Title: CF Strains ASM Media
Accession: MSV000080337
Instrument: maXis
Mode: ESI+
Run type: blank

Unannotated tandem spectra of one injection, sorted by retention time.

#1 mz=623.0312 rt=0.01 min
540.005 100
623.030 74
558.020 30
393.968 30
415.968 26
477.992 24
413.978 19
540.999 17
475.992 14
331.956 13
289.943 13
351.961 12
602.018 12
314.955 11
455.982 11
394.010 10
560.039 10
295.854 10

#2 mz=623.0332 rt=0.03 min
540.006 100
623.036 77
558.012 42
475.996 35
477.988 29
351.953 20
413.981 20
415.970 19
541.014 18
289.939 17
393.972 16
456.994 16
457.977 16
455.987 14
478.980 14
352.934 14
395.969 13
125.991 12

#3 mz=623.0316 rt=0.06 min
540.007 100
623.031 94
558.018 54
477.987 40
541.003 29
413.976 28
455.988 22
478.971 22
415.976 16
457.978 16
280.272 15
353.959 15
329.954 15
306.378 14
408.861 12
540.085 12
101.995 12
237.770 12

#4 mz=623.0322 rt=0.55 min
623.032 100
540.003 82
415.972 39
393.972 39
558.018 39
477.992 34
475.994 31
331.950 23
457.982 23
455.992 20
602.033 18
413.977 16
204.975 16
351.961 15
391.974 14
559.033 14
289.940 14
353.952 14

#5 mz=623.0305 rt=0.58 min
623.031 100
540.006 88
558.013 43
477.989 37
393.970 25
413.976 21
269.934 18
541.005 14
331.952 14
455.984 14
227.928 13
351.961 12
204.978 12
476.993 12
352.939 12
415.973 11
457.984 11
475.995 11

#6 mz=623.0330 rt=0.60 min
540.005 100
477.991 95
623.029 79
558.013 77
455.990 35
457.982 27
415.970 27
475.990 26
393.976 18
204.981 17
351.960 16
147.954 16
165.009 16
331.955 15
186.015 15
392.032 15
395.973 15
347.920 14

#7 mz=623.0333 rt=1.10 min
540.007 100
623.033 72
558.016 40
475.995 29
393.965 29
477.992 26
455.990 21
349.966 21
541.009 19
351.962 18
559.013 12
415.969 12
476.989 11
498.954 10
132.008 10
332.941 10
478.989 10
414.918 9

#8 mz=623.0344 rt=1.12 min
540.009 100
623.033 89
477.993 39
415.980 36
558.018 31
289.942 29
476.003 27
331.952 22
455.983 22
393.972 18
327.970 15
287.943 13
290.928 13
478.998 13
177.006 12
395.955 12
413.982 12
475.794 12

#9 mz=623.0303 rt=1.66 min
623.033 100
540.003 52
558.013 35
393.971 34
477.992 25
541.007 24
478.992 21
125.995 19
415.972 18
457.981 17
475.992 17
435.978 15
289.933 15
413.980 14
559.019 13
264.917 12
353.958 12
455.988 12

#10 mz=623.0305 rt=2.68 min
540.006 100
623.033 66
477.988 59
455.986 41
475.989 33
245.938 31
558.016 25
269.936 18
393.972 18
212.917 16
248.003 16
367.979 16
621.366 15
331.951 14
557.506 14
347.980 13
436.897 13
478.990 13

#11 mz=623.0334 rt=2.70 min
540.005 100
623.036 69
477.986 53
475.994 38
558.018 32
413.981 27
455.991 26
351.958 24
329.954 19
457.982 18
291.938 17
393.966 16
559.020 15
539.606 15
395.966 14
186.012 13
247.934 13
615.623 13

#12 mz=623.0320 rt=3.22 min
623.032 100
540.006 76
477.989 71
558.016 59
349.964 37
413.977 35
475.998 32
393.975 30
457.983 28
331.956 23
415.977 23
541.014 22
269.950 22
455.989 22
228.995 22
602.009 21
329.965 19
519.996 19

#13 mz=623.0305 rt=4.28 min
540.007 100
623.030 90
455.985 58
331.953 42
477.987 38
541.018 37
558.013 36
413.975 34
393.971 31
391.975 26
602.018 24
125.992 23
415.965 22
373.970 21
203.958 20
287.949 19
359.973 19
397.815 19

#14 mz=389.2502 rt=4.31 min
389.253 100
141.023 17
149.022 16
188.981 16
148.993 15
224.085 13
140.957 13
160.994 12
317.217 12
246.955 10
191.138 10
312.951 10
222.941 9
256.941 9
332.181 7
334.929 6
149.073 6
364.267 5

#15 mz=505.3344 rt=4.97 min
505.335 100
156.078 14
172.082 13
253.100 13
311.957 13
128.956 12
241.130 12
366.985 12
465.367 11
414.270 9
213.109 9
345.792 9
114.924 8
343.077 8
324.910 8
341.231 8
323.161 8
293.228 7

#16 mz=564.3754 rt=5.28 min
564.379 100
151.012 88
238.965 88
508.326 82
302.017 78
361.922 76
413.906 76
318.003 75
315.265 71
481.264 69
312.944 68
474.052 68
562.493 68
222.090 65
293.936 62
479.020 62
124.936 60
280.921 59

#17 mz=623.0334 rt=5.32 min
623.034 100
540.003 94
558.019 52
475.998 34
477.985 32
455.989 23
415.977 23
125.992 16
478.981 16
164.932 15
289.941 14
413.976 13
269.939 12
298.864 12
291.943 12
619.554 11
445.963 11
182.966 11

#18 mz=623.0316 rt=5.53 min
623.029 100
477.988 77
540.001 70
621.419 70
331.954 33
393.967 29
558.019 29
541.009 23
476.006 22
415.975 22
456.996 16
478.990 15
494.012 15
556.099 15
350.953 15
414.958 14
432.205 14
373.954 14

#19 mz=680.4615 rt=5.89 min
680.462 100
275.006 30
375.153 26
170.989 25
123.081 24
366.924 23
516.192 23
560.972 23
189.050 22
112.899 21
622.017 20
494.847 19
477.217 19
567.052 18
189.953 17
605.020 16
523.743 16
378.889 15

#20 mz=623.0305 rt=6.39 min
623.030 100
540.003 65
393.973 36
455.984 33
558.010 27
541.011 27
477.987 25
457.985 24
352.025 20
478.996 20
478.076 20
475.989 19
541.990 19
115.042 19
246.986 18
309.958 18
333.937 18
456.039 18

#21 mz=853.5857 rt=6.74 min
853.582 100
176.138 11
686.218 11
513.242 10
206.041 10
233.150 10
175.130 9
849.681 9
672.060 9
380.950 9
411.729 9
696.908 8
456.290 8
463.157 8
606.071 8
389.023 8
465.337 8
810.001 8

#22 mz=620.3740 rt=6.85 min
393.971 100
540.010 76
349.963 50
477.989 47
457.993 40
415.977 36
541.007 34
558.023 33
351.956 33
352.935 30
208.968 30
579.043 29
245.935 28
335.818 28
311.948 28
529.197 28
497.689 27
135.017 27

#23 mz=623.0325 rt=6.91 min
540.005 100
477.989 99
623.035 87
393.974 43
475.986 43
558.020 42
290.922 34
415.962 34
457.976 33
455.992 30
356.186 29
621.191 29
354.934 28
289.950 27
291.935 26
329.966 26
350.949 25
541.014 23

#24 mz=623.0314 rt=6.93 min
540.008 100
477.991 79
623.037 67
475.997 57
558.029 56
541.018 50
415.973 34
331.958 34
540.983 32
100.950 31
558.996 30
183.952 29
227.984 28
99.996 27
248.974 27
310.943 26
393.975 26
444.973 26

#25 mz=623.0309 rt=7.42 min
540.009 100
623.034 65
393.971 53
558.018 44
331.953 31
413.973 30
477.987 28
353.950 28
309.955 23
559.008 23
285.992 21
354.939 21
269.942 21
602.016 20
250.913 19
455.985 18
249.916 18
337.291 17

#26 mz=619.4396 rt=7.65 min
540.005 100
619.439 85
558.018 48
541.002 41
415.969 37
413.969 34
331.958 29
174.017 27
289.935 27
232.986 26
559.018 26
508.578 25
456.011 24
332.950 24
233.080 23
291.942 23
330.933 23
508.821 23

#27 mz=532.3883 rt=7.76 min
532.395 100
307.106 62
237.189 61
361.196 61
89.060 57
234.922 56
513.408 54
355.248 52
290.162 47
244.099 46
399.149 46
284.276 44
295.817 43
249.181 42
232.986 38
472.218 36
231.093 35
265.079 34

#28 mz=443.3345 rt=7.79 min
443.334 100
91.059 20
384.956 14
113.099 14
123.041 14
231.129 13
166.170 12
164.930 11
243.122 11
312.332 11
372.308 9
140.959 8
231.072 7
325.082 7
438.759 7
310.936 6
315.272 6

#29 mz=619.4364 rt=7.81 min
619.438 100
540.003 68
558.033 59
393.970 42
426.960 34
125.989 33
324.864 32
353.833 29
477.983 29
505.328 29
87.043 29
479.956 28
166.927 27
273.008 27
331.959 26
443.259 26
598.461 26
167.999 25

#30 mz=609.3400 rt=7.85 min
609.331 100
305.189 18
130.051 15
140.907 13
566.280 12
563.191 12
125.052 11
162.009 11
490.297 11
164.930 11
281.241 11
307.015 11
396.932 11
462.245 11
580.919 11
265.172 10
557.051 10
284.840 10

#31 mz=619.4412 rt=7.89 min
540.000 100
619.442 47
413.976 40
354.944 35
558.018 35
415.970 34
602.230 30
265.208 28
455.987 28
520.004 27
236.139 24
234.922 23
602.032 21
272.115 19
184.070 19
308.944 18
539.716 18
393.968 18

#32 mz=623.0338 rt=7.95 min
540.007 100
623.035 67
477.991 57
415.967 23
464.963 22
351.953 21
352.940 21
288.930 20
292.922 18
123.994 18
207.986 17
305.057 17
141.013 17
393.966 17
457.995 17
202.965 17
266.255 16
558.016 16

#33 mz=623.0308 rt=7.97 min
623.034 100
540.004 63
558.018 23
477.992 18
335.180 18
415.970 18
223.993 15
475.299 15
245.947 15
227.997 13
478.576 13
333.189 13
248.924 12
391.989 12
214.989 12
251.250 12
277.980 12
478.042 12

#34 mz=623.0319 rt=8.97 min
540.006 100
623.036 70
393.972 39
558.017 38
372.986 21
331.953 20
309.011 19
477.994 19
282.272 18
351.971 18
340.364 18
455.984 18
605.591 18
127.992 17
414.963 17
159.080 17
264.315 17
391.969 17

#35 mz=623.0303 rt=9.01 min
540.005 100
623.035 84
558.018 55
455.991 46
541.010 46
393.973 38
114.057 33
292.911 32
388.016 32
264.267 32
312.997 30
475.994 30
242.282 30
289.937 29
415.970 29
185.045 28
354.941 28
159.075 27

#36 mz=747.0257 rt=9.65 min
605.549 100
184.073 67
603.535 46
186.124 46
117.092 42
606.547 27
215.142 24
175.131 23
291.211 22
604.529 21
81.903 18
233.175 18
244.170 16
607.563 16
302.202 15
648.594 15
744.486 14
223.166 14

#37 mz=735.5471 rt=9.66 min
184.073 100
117.089 47
175.134 23
291.219 20
233.176 16
185.076 15
176.137 14
407.301 11
204.147 11
437.187 11
599.497 11
137.106 10
478.415 10
262.187 10
320.240 10
206.144 10
475.312 10
158.124 9

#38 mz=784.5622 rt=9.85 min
184.073 100
186.122 32
175.132 29
233.176 17
215.144 16
291.223 15
784.561 14
782.564 12
399.276 12
125.132 12
251.184 11
663.456 11
117.094 11
300.788 11
277.199 10
313.211 10
402.301 10
115.078 10

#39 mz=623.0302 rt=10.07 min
264.269 100
623.033 61
540.006 49
475.994 29
477.985 24
558.021 24
282.282 18
619.434 16
413.983 16
253.280 15
604.612 14
265.267 13
328.226 13
270.149 12
415.971 12
619.604 12
142.856 12
115.089 12

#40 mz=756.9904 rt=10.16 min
184.073 100
87.045 49
117.091 35
200.122 30
185.117 21
204.128 17
229.142 15
756.992 15
261.170 15
203.128 13
157.122 12
158.131 11
258.163 11
753.611 11
287.183 10
661.637 10
753.996 10
754.497 10

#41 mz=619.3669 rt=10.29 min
264.269 100
619.364 83
540.002 65
476.000 41
282.275 40
617.551 29
457.974 29
617.513 28
455.997 25
617.458 24
316.973 22
274.930 21
558.013 21
186.962 21
416.953 21
188.013 20
559.032 20
264.158 20

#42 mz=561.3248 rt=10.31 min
282.278 100
310.310 100
559.386 26
299.304 24
309.325 23
327.338 20
561.328 20
515.316 17
559.515 13
281.297 11
247.268 10
310.346 10
264.263 10
193.009 9
481.963 9
276.151 9
300.299 9
73.977 9

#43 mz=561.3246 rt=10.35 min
310.311 100
282.279 66
559.519 37
561.321 24
281.293 23
327.337 23
299.307 20
309.322 20
559.381 15
515.317 11
276.237 9
516.307 8
371.362 7
233.208 7
264.264 6
277.762 6
548.085 6
322.318 6

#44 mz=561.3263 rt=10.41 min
282.279 100
310.312 96
561.327 45
281.295 41
327.337 35
559.516 32
559.378 30
299.304 27
309.324 19
60.047 12
90.976 11
307.172 11
413.138 11
101.060 10
278.143 10
279.282 10
505.315 10
281.092 10

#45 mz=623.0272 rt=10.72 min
623.030 100
264.268 56
282.278 40
619.364 28
605.608 19
621.513 19
620.369 17
252.272 17
621.354 17
587.424 15
265.275 14
540.003 14
620.548 14
604.599 13
115.091 12
591.580 12
621.397 12
621.470 11

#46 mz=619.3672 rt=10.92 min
619.365 100
264.268 41
540.002 40
265.272 28
380.315 26
282.268 24
309.284 24
333.937 23
346.754 23
350.302 23
362.309 22
218.923 21
144.133 20
322.211 20
540.089 19
348.733 19
354.275 19
581.447 19

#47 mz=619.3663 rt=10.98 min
619.365 100
264.267 76
540.009 57
573.361 46
282.276 38
183.071 32
95.084 31
331.953 31
372.170 30
328.013 30
386.272 27
493.997 27
601.246 27
375.033 26
475.998 25
559.513 25
248.980 25
617.463 25

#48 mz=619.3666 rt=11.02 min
619.368 100
455.983 38
540.003 30
264.266 30
573.354 24
616.559 24
265.272 21
135.003 21
287.945 20
514.973 19
308.152 18
475.988 18
495.993 18
338.102 18
252.260 17
394.970 17
616.629 17
236.231 17

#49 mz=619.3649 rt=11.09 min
619.365 100
264.270 44
477.987 33
616.582 28
282.280 28
540.006 23
415.966 21
291.933 20
311.947 20
107.087 19
393.932 17
350.942 17
362.305 17
504.297 17
579.441 17
144.080 16
243.286 16
100.952 15

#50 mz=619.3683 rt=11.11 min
619.371 100
264.270 56
540.015 20
95.090 15
280.263 15
208.966 14
477.983 14
591.433 14
559.527 14
331.954 13
372.977 13
413.972 13
175.034 12
211.109 12
276.152 12
282.270 12
472.730 12
617.558 12

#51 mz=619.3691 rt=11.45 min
619.367 100
264.268 53
573.361 36
475.988 34
604.600 33
616.561 28
540.017 26
463.363 22
107.967 21
250.245 21
602.413 19
264.190 19
604.063 19
617.525 19
351.971 19
147.998 18
268.261 18
490.286 18

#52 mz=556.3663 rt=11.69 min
131.066 100
115.966 86
87.045 84
376.916 80
538.528 79
56.899 78
299.272 78
203.129 76
221.127 76
195.132 70
180.092 67
354.846 67
387.110 66
386.794 64
554.354 64
179.061 63
464.400 63
348.776 62

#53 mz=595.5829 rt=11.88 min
264.268 100
282.282 51
265.272 23
250.249 13
82.947 13
264.315 13
252.266 13
264.965 12
213.013 12
312.353 12
593.547 12
479.020 11
266.274 11
309.320 11
282.215 10
310.311 10
132.992 10
410.765 10

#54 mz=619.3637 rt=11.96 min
264.268 100
619.371 93
282.281 89
477.989 49
573.362 48
477.009 34
266.931 33
321.121 33
198.858 32
132.995 30
209.046 30
548.957 30
145.091 30
505.321 30
505.562 29
185.890 28
458.060 27
495.352 27

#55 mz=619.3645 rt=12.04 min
619.360 100
264.267 60
616.563 34
540.006 32
617.572 30
216.929 29
255.229 28
613.078 27
412.902 26
106.965 25
262.249 25
302.206 25
617.441 25
326.851 24
282.278 24
250.255 22
338.342 22
496.420 22

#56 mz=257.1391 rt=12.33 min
175.061 100
147.070 67
186.058 35
188.069 33
146.060 23
104.047 18
105.033 12
187.060 11
53.040 11
160.082 11
174.803 11
153.021 10
189.079 10
130.062 10
108.068 9
185.078 9
229.257 9
255.135 8

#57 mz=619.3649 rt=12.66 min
619.369 100
617.421 30
199.006 25
139.082 25
282.947 25
282.282 21
216.918 21
210.133 20
264.268 19
562.328 19
616.579 18
410.971 18
348.982 17
455.993 17
135.003 17
291.980 17
487.046 17
252.272 17

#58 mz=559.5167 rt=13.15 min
559.519 100
515.319 23
218.923 20
385.140 18
515.275 15
226.958 15
233.059 14
231.989 14
316.990 13
341.201 13
187.030 12
556.704 12
256.193 11
357.154 11
434.370 11
216.921 11
462.400 11
110.964 11

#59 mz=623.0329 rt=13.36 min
623.033 100
540.009 61
477.991 58
476.007 36
558.021 31
264.269 24
310.943 24
147.054 23
300.017 23
267.928 22
351.959 20
287.955 20
290.928 20
131.005 19
456.049 19
494.034 19
247.925 18
514.662 18

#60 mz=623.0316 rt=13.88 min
623.031 100
540.004 97
558.021 68
475.994 48
289.944 43
477.991 41
413.978 32
415.982 26
393.968 25
455.985 21
309.955 20
373.966 20
331.945 19
478.993 18
274.940 17
351.965 16
563.375 15
208.784 15
